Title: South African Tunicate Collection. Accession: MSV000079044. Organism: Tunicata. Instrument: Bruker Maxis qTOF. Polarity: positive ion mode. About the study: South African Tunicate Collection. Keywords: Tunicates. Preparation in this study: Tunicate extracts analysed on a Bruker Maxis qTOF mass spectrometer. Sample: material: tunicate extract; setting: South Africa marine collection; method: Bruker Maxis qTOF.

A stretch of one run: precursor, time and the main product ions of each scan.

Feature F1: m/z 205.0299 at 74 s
121.0122 68
145.0085 473
158.0194 79
163.0179 999
178.1162 54
181.0287 330
183.0244 61

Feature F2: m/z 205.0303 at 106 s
101.0183 65
121.0080 118
140.9697 73
145.0084 523
163.0184 999
164.0241 68
178.1204 118
179.0142 84
181.0287 180

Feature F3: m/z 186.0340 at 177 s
98.9673 54
101.0200 138
102.9973 115
119.0275 57
121.0052 283
143.9808 76
145.0085 531
157.1436 63
163.0189 999
164.0226 61
167.1080 57
181.0278 143
182.0320 67
186.0358 61

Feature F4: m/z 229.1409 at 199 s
68.9622 88
95.0866 88
98.9773 64
145.0076 132
163.0179 65
175.1452 71
183.1223 82
184.9772 55
208.9656 68
229.1424 999

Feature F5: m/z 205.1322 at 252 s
106.9902 40
117.0709 53
136.0926 34
145.0123 39
151.0774 34
163.0177 64
163.1112 56
178.1200 471
179.1241 36
181.0277 75
184.9704 35
187.1161 48
196.1314 48
205.1314 999

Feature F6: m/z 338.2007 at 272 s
138.9660 320
181.1041 243
194.1316 326
249.1467 408
271.0146 276
293.1718 856
294.1706 254
295.1093 397
297.0454 403
299.1721 293
336.1125 226
338.2043 999

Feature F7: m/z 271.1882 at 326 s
78.0410 33
119.0850 100
134.8865 34
142.0803 33
161.0863 33
179.0562 32
182.1224 35
209.7691 37
210.1524 51
233.0780 37
244.1443 37
253.1324 47
261.7392 36
271.1884 999

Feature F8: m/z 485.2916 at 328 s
173.0730 300
261.1100 334
262.1208 250
319.2363 265
393.1016 380
399.1299 269
412.2851 607
413.2739 653
430.2911 357
431.3051 423
448.3105 553
466.3150 999
483.1183 265
485.2949 292

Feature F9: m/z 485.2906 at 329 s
173.0811 342
197.1368 242
229.0841 234
237.1458 294
275.0872 238
330.0811 246
337.2525 455
338.2570 342
384.7044 234
412.2801 999
413.2802 540
430.2946 359
466.3116 536
467.3146 342

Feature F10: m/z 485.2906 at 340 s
215.1812 195
229.1576 313
319.2402 263
337.2536 422
338.2570 241
412.2828 936
413.2772 241
430.2911 420
431.2959 295
448.3098 509
466.3186 999
467.3202 207
470.2915 279
485.2888 397

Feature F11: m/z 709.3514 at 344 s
163.1124 317
279.0910 470
297.1035 309
357.0907 369
375.1027 714
393.1128 726
483.2030 390
484.2083 449
505.1425 349
541.1647 502
597.2263 539
653.2886 999
654.2901 408
709.3490 622

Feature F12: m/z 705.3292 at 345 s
261.0808 386
262.0842 96
279.0901 413
297.1014 405
298.1052 93
357.0914 179
375.1037 211
393.1137 217
483.2057 999
484.2080 305
541.1656 179
597.2243 230
653.2883 276
654.2951 94

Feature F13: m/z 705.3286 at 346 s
261.0813 408
279.0893 574
280.0937 163
297.1004 428
298.0995 204
357.0898 178
375.1023 370
393.1118 200
483.2054 999
484.2095 303
505.1467 212
541.1690 179
597.2335 230
653.2853 282

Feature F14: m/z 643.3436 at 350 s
117.0903 64
188.0887 73
205.1374 76
297.0884 59
321.1452 56
327.1590 56
331.1521 52
333.1672 999
334.1685 243
335.1791 133
337.1058 256
349.1569 52
353.1591 66
545.2986 71

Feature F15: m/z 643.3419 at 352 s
161.0415 44
237.1092 53
267.1988 43
280.9671 41
328.0433 43
330.9566 40
331.1918 56
333.1664 999
334.1717 200
335.1849 91
337.1024 243
364.1492 41
441.2860 43
520.6811 43

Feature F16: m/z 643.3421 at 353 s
263.9965 37
277.1053 49
297.0897 38
331.1565 51
333.1682 999
334.1712 287
335.1170 31
335.1812 66
336.1751 39
337.1042 304
338.1075 46
362.7955 34
413.2654 35

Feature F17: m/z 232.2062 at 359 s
95.0503 325
108.0796 367
123.0816 550
134.1028 585
135.0850 296
152.0593 343
154.0893 384
160.0835 242
172.0278 260
189.1129 349
212.0944 390
219.0791 372
220.0988 349
232.2057 999

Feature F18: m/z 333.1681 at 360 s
98.9731 20
105.0349 22
139.0761 34
147.0823 18
149.0583 64
150.0646 29
186.1380 20
213.0736 17
239.0530 17
313.1264 27
315.1418 30
331.1501 26
331.1828 49
333.1683 999

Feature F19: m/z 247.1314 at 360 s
123.0818 154
133.0862 118
133.1068 130
136.0902 322
145.0999 190
149.0968 375
150.1035 118
163.0191 184
187.1460 166
232.2077 134
245.0752 426
245.1125 146
245.1470 162
247.1319 999

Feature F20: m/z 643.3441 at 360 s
90.9418 33
149.0576 59
246.8633 36
278.1051 42
311.1752 47
331.1485 45
331.1856 48
333.1678 999
334.1692 222
335.1832 77
336.1758 42
337.1050 252
401.1389 36
463.6860 34

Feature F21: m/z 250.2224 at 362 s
121.0306 213
123.0859 220
136.0841 658
137.0954 253
142.0756 238
149.0950 576
184.9651 299
187.1135 220
188.1350 245
191.1406 224
201.0476 213
230.1892 213
232.2073 416
250.2240 999

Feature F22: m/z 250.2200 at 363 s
80.0356 229
135.0794 208
135.1307 222
136.0908 361
149.0958 274
156.0932 232
160.0889 198
174.9639 208
211.0648 215
232.2053 229
233.1986 288
235.1678 267
248.2080 323
250.2235 999

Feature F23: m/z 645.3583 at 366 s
281.0974 46
295.1887 79
330.2209 34
331.1860 31
333.1678 999
334.1706 342
335.1834 935
336.1860 251
337.1063 337
338.1086 84
371.1704 32

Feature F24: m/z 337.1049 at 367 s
121.0267 47
128.0663 56
147.0854 38
162.0965 35
205.0869 56
262.0948 44
265.1202 46
293.1686 43
319.2241 37
319.2774 42
334.1720 42
335.1840 732
335.2962 189
337.1042 999

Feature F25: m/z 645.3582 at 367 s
171.1064 75
267.1987 99
296.2064 74
331.1591 85
333.1686 999
334.1698 299
335.1812 639
336.1855 200
337.1043 833
338.1099 187
341.2067 73
485.0746 75
558.8264 80
630.2435 86

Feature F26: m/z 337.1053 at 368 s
119.0829 35
123.0427 35
123.1186 30
145.0136 34
165.0910 29
204.1047 30
223.1721 40
281.1705 30
293.1726 35
294.1812 43
317.1655 34
335.1823 403
335.2938 94
337.1055 999

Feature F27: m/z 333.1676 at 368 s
149.0608 109
170.1101 72
235.1735 60
243.1777 74
257.1157 57
273.1888 50
275.1195 53
305.1440 63
313.0799 74
316.2570 88
331.2251 57
331.2659 111
333.1682 999

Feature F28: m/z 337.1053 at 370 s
121.1034 28
149.0967 32
284.1182 29
293.1776 25
317.1726 27
318.2464 22
318.2940 28
319.2221 20
321.2102 27
335.1841 204
335.2931 60
337.1045 999

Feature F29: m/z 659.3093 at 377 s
312.0854 105
313.1838 76
331.1249 81
333.1671 389
347.1880 82
349.1409 999
350.1416 198
351.1444 235
352.3410 79
367.1417 645
368.1361 87
385.1533 312
386.1620 146
659.3088 909

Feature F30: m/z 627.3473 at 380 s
244.1461 48
277.1065 46
311.0755 44
315.1990 52
317.1732 97
319.1881 54
333.1678 999
334.1676 215
335.1802 76
337.1041 142
338.1013 59
452.0685 46
595.3559 47
625.3204 42
